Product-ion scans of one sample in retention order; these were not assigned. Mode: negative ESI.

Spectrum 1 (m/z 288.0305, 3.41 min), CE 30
MZ            norm. int.
---------------------------
50.4477       5
59.0138       100
67.3526       4
69.6854       4
97.1418       5
129.7251      5
159.7893      4
172.4436      4
227.9740      18
268.6733      4

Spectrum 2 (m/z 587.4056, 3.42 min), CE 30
MZ            norm. int.
---------------------------
224.0692      10
281.2486      8
288.2925      100
289.2961      6
513.3693      52
514.3734      4

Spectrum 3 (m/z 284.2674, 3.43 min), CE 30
MZ            norm. int.
---------------------------
59.0140       16
137.0453      10
284.2675      100

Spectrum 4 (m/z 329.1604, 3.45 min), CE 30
MZ            norm. int.
---------------------------
59.0139       100
87.0087       39
143.0708      37
172.0230      21
329.1629      58

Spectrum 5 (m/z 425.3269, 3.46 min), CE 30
MZ            norm. int.
---------------------------
59.0139       16
87.0088       12
90.8993       12
144.9744      13
147.8954      12
425.3246      100

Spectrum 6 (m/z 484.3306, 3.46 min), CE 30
MZ            norm. int.
---------------------------
196.0371      11
287.2864      32
288.2507      3
288.2926      100

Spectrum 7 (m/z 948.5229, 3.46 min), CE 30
MZ            norm. int.
---------------------------
152.9958      62
158.9436      28
168.0427      31
257.2274      41
267.2354      42
294.1970      26
301.2192      100

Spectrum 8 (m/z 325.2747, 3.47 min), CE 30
MZ            norm. int.
---------------------------
59.0140       15
96.1009       13
119.8731      13
239.8992      18
276.9884      16
325.2784      100

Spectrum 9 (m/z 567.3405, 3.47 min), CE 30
MZ            norm. int.
---------------------------
224.0686      18
269.2478      75
288.2921      100
485.3397      33
494.3255      53

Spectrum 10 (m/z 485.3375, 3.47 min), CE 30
MZ            norm. int.
---------------------------
196.0380      11
288.2926      100
289.2959      5
485.3371      17

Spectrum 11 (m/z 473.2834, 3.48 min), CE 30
MZ            norm. int.
---------------------------
59.0139       13
95.1082       3
113.0614      5
473.2833      100

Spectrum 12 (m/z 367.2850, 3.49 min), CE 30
MZ            norm. int.
---------------------------
209.7666      28
367.2831      100

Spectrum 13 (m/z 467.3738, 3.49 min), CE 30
MZ            norm. int.
---------------------------
59.0137       16
161.8620      6
269.2490      37
270.2522      100
291.2880      6
325.1794      6
328.2214      7
350.3912      6
467.3767      74

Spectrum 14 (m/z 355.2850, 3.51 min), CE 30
MZ            norm. int.
---------------------------
59.0140       100
351.3055      50

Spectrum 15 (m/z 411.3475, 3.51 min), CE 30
MZ            norm. int.
---------------------------
59.0138       11
84.9001       7
267.2147      7
299.8899      8
353.2673      6
356.9802      7
393.3426      11
411.3535      100

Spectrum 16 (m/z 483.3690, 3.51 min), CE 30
MZ            norm. int.
---------------------------
59.0138       70
82.9703       28
138.0269      31
152.0467      29
423.3814      40
483.3760      100

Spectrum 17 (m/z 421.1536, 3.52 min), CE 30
MZ            norm. int.
---------------------------
59.0138       100
99.0452       12
339.2939      8
361.1328      64

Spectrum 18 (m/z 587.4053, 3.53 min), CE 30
MZ            norm. int.
---------------------------
70.9934       10
179.8083      10
281.2532      14
288.2923      100
513.3709      61

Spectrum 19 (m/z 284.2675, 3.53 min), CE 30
MZ            norm. int.
---------------------------
59.0139       10
104.9770      8
284.2667      100

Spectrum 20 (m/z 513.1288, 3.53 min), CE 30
MZ            norm. int.
---------------------------
59.0140       23
204.1523      7
220.2544      8
320.8772      8
353.0365      48
421.0986      16
495.1176      100

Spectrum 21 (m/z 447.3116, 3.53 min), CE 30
MZ            norm. int.
---------------------------
59.0139       100
339.2726      31
395.3014      38
413.3082      37

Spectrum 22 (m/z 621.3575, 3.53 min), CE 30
MZ            norm. int.
---------------------------
70.0807       41
87.0089       58
97.0663       38
277.1220      100
393.3561      39

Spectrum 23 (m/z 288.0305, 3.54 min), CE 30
MZ            norm. int.
---------------------------
59.0138       100
185.9622      6
203.9742      14
227.9715      9
262.8590      4

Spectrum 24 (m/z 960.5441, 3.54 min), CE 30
MZ            norm. int.
---------------------------
152.9962      31
199.1448      14
241.0130      15
281.2491      100

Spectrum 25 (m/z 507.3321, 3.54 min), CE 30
MZ            norm. int.
---------------------------
59.0138       86
87.0087       31
127.0398      29
128.8948      25
281.2498      52
282.2520      100
339.2705      28
413.3055      43
447.3120      61

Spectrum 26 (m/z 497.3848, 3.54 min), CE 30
MZ            norm. int.
---------------------------
59.0139       100
59.9830       29
67.9617       27
253.0943      35
339.3099      29
423.3606      52
468.7094      31

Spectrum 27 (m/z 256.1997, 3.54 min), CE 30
MZ            norm. int.
---------------------------
129.8511      20
256.2008      100

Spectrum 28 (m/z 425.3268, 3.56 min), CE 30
MZ            norm. int.
---------------------------
62.0387       69
71.9055       61
97.1327       68
100.0753      91
176.1384      100
196.0307      68
369.8742      76

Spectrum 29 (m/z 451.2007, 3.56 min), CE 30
MZ            norm. int.
---------------------------
59.0139       9
219.0509      100
219.0735      8
344.9593      7
391.1232      10
391.1772      47
407.3579      12
440.2655      7

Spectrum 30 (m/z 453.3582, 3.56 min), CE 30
MZ            norm. int.
---------------------------
59.0138       60
61.9882       30
75.0475       23
219.0511      25
221.0487      31
393.1780      38
414.0724      22
453.3627      100

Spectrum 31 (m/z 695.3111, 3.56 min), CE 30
MZ            norm. int.
---------------------------
296.7337      2
301.2635      3
405.4076      2
674.0090      2
695.3132      100

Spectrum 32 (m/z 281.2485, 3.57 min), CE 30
MZ            norm. int.
---------------------------
281.1408      1
281.1822      1
281.2486      100
281.3304      1

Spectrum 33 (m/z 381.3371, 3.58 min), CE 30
MZ            norm. int.
---------------------------
51.9637       3
128.1725      2
378.3196      2
381.3398      100

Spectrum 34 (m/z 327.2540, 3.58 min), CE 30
MZ            norm. int.
---------------------------
59.0139       22
76.0960       9
94.9290       7
110.0857      8
309.2444      19
327.2518      100

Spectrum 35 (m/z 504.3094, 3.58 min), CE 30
MZ            norm. int.
---------------------------
53.8041       14
61.9882       23
83.8269       18
112.9862      16
307.2641      100

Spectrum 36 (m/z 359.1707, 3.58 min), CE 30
MZ            norm. int.
---------------------------
56.7358       13
59.0138       100
67.6287       13
93.5196       16
258.4527      15
342.7260      13

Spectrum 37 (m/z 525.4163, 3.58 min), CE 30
MZ            norm. int.
---------------------------
57.0349       18
59.0140       31
87.0460       20
106.9338      16
113.0611      15
121.1148      15
348.9604      20
525.4203      100

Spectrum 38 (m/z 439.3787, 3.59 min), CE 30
MZ            norm. int.
---------------------------
59.0141       96
216.9889      36
301.2163      51
381.3371      84
395.2969      100
427.1199      36

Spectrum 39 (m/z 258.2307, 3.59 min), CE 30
MZ            norm. int.
---------------------------
53.9967       53
59.0140       100
87.0088       99
166.0920      51

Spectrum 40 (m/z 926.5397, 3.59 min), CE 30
MZ            norm. int.
---------------------------
250.8403      28
277.2186      42
279.2337      100
281.2487      57
303.2336      29
324.6646      31
485.7767      30
741.8204      34
852.5010      55

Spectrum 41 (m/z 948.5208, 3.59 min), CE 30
MZ            norm. int.
---------------------------
152.9960      46
192.9857      19
230.7839      21
257.2284      35
267.2325      25
281.2493      24
301.2162      100

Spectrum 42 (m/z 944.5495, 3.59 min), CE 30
MZ            norm. int.
---------------------------
118.1165      28
136.3126      28
139.7896      26
281.2498      100
307.3130      26

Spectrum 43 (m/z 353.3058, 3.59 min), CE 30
MZ            norm. int.
---------------------------
56.0151       95
59.0140       100
207.9414      82

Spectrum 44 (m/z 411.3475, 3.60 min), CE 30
MZ            norm. int.
---------------------------
59.0138       17
88.0482       5
162.1824      5
411.3527      100

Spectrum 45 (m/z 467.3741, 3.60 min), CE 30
MZ            norm. int.
---------------------------
196.0373      10
269.2486      33
270.2142      3
270.2520      100
467.3747      28

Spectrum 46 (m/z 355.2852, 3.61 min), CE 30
MZ            norm. int.
---------------------------
59.0140       43
111.0449      14
137.0605      14
297.2428      22
337.2759      15
355.2820      100

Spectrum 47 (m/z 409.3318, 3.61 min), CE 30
MZ            norm. int.
---------------------------
101.9442      10
214.9733      11
333.7049      10
409.3359      100

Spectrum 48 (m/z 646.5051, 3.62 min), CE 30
MZ            norm. int.
---------------------------
157.0510      4
203.1804      5
257.2270      21
301.2171      100
302.2213      6
629.1050      4

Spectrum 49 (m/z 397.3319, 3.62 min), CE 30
MZ            norm. int.
---------------------------
59.0137       18
59.0828       11
87.0088       14
184.1097      10
199.2360      10
257.2271      13
301.2196      38
397.3350      100

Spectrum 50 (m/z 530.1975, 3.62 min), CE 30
MZ            norm. int.
---------------------------
59.0138       100
61.9883       20
122.9194      20
301.2193      44
309.7182      14

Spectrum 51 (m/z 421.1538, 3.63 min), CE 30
MZ            norm. int.
---------------------------
59.0138       100
113.0613      26
140.0022      18
276.3254      21
311.7829      16
339.2901      24
361.1362      49

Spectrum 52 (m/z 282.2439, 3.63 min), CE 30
MZ            norm. int.
---------------------------
83.4261       85
111.8674      100
145.4028      80
148.0694      83

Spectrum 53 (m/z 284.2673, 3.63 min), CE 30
MZ            norm. int.
---------------------------
56.9945       8
59.0138       13
191.8737      8
284.2676      100

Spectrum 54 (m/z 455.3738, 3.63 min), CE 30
MZ            norm. int.
---------------------------
437.3657      100
455.3777      40

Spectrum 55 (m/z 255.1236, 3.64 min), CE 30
MZ            norm. int.
---------------------------
73.0299       50
255.1237      100

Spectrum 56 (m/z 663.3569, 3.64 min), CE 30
MZ            norm. int.
---------------------------
81.7830       59
126.7543      74
146.8047      57
298.8400      85
301.2173      100

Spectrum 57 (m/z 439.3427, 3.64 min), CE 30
MZ            norm. int.
---------------------------
59.0137       43
180.8156      35
327.0875      30
381.3393      100
395.2939      70
421.1253      35

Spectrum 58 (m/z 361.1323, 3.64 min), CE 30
MZ            norm. int.
---------------------------
58.9000       16
59.0139       100
94.9572       21
96.9908       18
140.1181      18
288.1096      18
321.7516      18
331.1538      19

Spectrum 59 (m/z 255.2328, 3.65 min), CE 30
MZ            norm. int.
---------------------------
87.0083       1
255.2327      100

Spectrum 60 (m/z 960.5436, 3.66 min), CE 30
MZ            norm. int.
---------------------------
105.8605      15
143.8975      13
152.9968      21
281.2480      100
625.7765      17

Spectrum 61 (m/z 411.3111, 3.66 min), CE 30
MZ            norm. int.
---------------------------
59.0139       57
351.7200      32
393.3389      100

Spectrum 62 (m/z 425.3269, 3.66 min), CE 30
MZ            norm. int.
---------------------------
54.0561       68
59.0138       100
107.9487      63
111.8510      67
118.1262      64
186.0732      83
287.9504      70

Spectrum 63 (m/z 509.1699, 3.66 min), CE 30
MZ            norm. int.
---------------------------
270.7793      7
283.2655      7
293.0708      13
386.1424      6
425.0764      40
493.1389      100
494.1361      10
509.1736      32

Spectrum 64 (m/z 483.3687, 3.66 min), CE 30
MZ            norm. int.
---------------------------
59.0138       69
61.9886       23
155.0571      19
291.8085      25
483.3722      100

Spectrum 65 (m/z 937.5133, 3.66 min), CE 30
MZ            norm. int.
---------------------------
130.1563      11
257.2279      17
263.9061      11
301.2167      100
863.5121      12

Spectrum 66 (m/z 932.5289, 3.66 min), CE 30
MZ            norm. int.
---------------------------
105.0324      14
124.0964      21
257.2290      22
284.0539      17
301.2170      100
378.8418      17
670.3560      20
762.8401      18
858.4970      47

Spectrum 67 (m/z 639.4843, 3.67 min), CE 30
MZ            norm. int.
---------------------------
112.7858      48
639.4857      100

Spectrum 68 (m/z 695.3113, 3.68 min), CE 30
MZ            norm. int.
---------------------------
78.9588       1
205.1591      1
427.1886      1
653.3023      3
654.3068      1
695.3118      100

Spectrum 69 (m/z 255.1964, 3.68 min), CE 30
MZ            norm. int.
---------------------------
255.1238      1
255.1622      1
255.1985      7
255.2327      100

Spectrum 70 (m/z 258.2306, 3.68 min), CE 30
MZ            norm. int.
---------------------------
57.0343       50
59.0139       100
87.0087       88
87.9793       47

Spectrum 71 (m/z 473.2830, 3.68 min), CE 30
MZ            norm. int.
---------------------------
59.0137       9
87.0088       4
99.8515       2
139.0756      2
473.2824      100

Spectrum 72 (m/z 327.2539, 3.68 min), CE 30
MZ            norm. int.
---------------------------
59.0139       20
309.2441      16
327.2521      100

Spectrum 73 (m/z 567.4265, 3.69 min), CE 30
MZ            norm. int.
---------------------------
61.9885       31
123.0890      21
129.9912      22
269.2489      100
494.3246      54
514.5129      25

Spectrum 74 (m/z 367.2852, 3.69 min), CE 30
MZ            norm. int.
---------------------------
83.5474       24
96.7054       23
148.2000      21
159.4209      22
237.3201      22
367.2814      100

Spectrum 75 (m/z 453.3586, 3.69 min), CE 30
MZ            norm. int.
---------------------------
56.9495       57
59.0140       100
348.2353      65

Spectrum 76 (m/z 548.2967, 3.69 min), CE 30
MZ            norm. int.
---------------------------
58.7537       24
130.0033      29
202.5612      31
269.2498      100
540.8404      28

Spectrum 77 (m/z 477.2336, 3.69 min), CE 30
MZ            norm. int.
---------------------------
57.0347       41
59.0140       100
66.8943       37
67.0371       42
97.0658       51
99.0452       59
119.0304      45
146.9330      39

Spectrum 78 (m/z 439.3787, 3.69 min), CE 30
MZ            norm. int.
---------------------------
59.0138       21
381.3418      35
439.3760      100

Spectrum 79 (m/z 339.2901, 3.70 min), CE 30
MZ            norm. int.
---------------------------
76.9235       2
339.2908      100

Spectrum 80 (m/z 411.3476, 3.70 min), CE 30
MZ            norm. int.
---------------------------
59.0139       5
228.1194      4
393.3386      15
411.3514      100

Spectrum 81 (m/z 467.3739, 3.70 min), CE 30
MZ            norm. int.
---------------------------
59.0139       4
163.2012      4
184.0740      3
196.0377      16
269.2486      35
270.2525      100
449.3668      5
467.3750      56

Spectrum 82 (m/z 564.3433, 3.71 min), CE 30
MZ            norm. int.
---------------------------
61.9886       7
115.0399      28
129.0253      5
141.8431      5
144.1690      5
269.2512      8
309.2807      8
338.8118      5
378.9438      6
406.9091      6
441.7001      6
492.4233      6
564.3438      100

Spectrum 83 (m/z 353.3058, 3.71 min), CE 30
MZ            norm. int.
---------------------------
59.2599       6
64.8756       6
97.6392       7
109.2972      7
353.3106      100

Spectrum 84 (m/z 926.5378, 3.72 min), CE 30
MZ            norm. int.
---------------------------
239.0363      20
279.2340      100
281.2487      45
391.7764      21
655.9589      23

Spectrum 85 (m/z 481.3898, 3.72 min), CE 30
MZ            norm. int.
---------------------------
59.0140       100
59.9305       72
61.9885       85
63.0565       54
98.1086       68
299.2791      58
317.9194      56

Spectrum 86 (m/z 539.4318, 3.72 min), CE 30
MZ            norm. int.
---------------------------
59.0136       100
87.0087       60
121.9234      47
365.9452      74
497.8909      46
501.2153      60

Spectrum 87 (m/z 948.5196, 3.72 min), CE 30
MZ            norm. int.
---------------------------
111.0450      24
152.9962      28
257.2309      17
281.2514      28
301.2175      100
861.5051      18

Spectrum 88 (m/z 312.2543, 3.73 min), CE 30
MZ            norm. int.
---------------------------
59.0138       64
91.0219       62
101.1058      36
213.8812      37
282.2459      100

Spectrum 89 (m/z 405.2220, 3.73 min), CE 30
MZ            norm. int.
---------------------------
59.0139       18
63.9307       3
103.1065      3
148.1150      4
405.2215      100

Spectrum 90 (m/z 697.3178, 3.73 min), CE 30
MZ            norm. int.
---------------------------
254.1883      83
329.7464      100
357.1201      85
427.1554      80
470.7318      85

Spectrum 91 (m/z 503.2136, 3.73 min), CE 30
MZ            norm. int.
---------------------------
55.9132       5
59.0138       8
166.1981      2
313.3413      3
503.2147      100

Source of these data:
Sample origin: Caenorhabditis elegans
Instrument: Thermo Orbitrap ID-X Tribrid
Sample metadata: method: negative mode lipidomics, C18; time: day 1 adult; material: whole worms (day 1 adults); genotype: wild type; medium: NGM plates with OP50, 51 mM NaCl; sample source: C.Elegans tissue
Study: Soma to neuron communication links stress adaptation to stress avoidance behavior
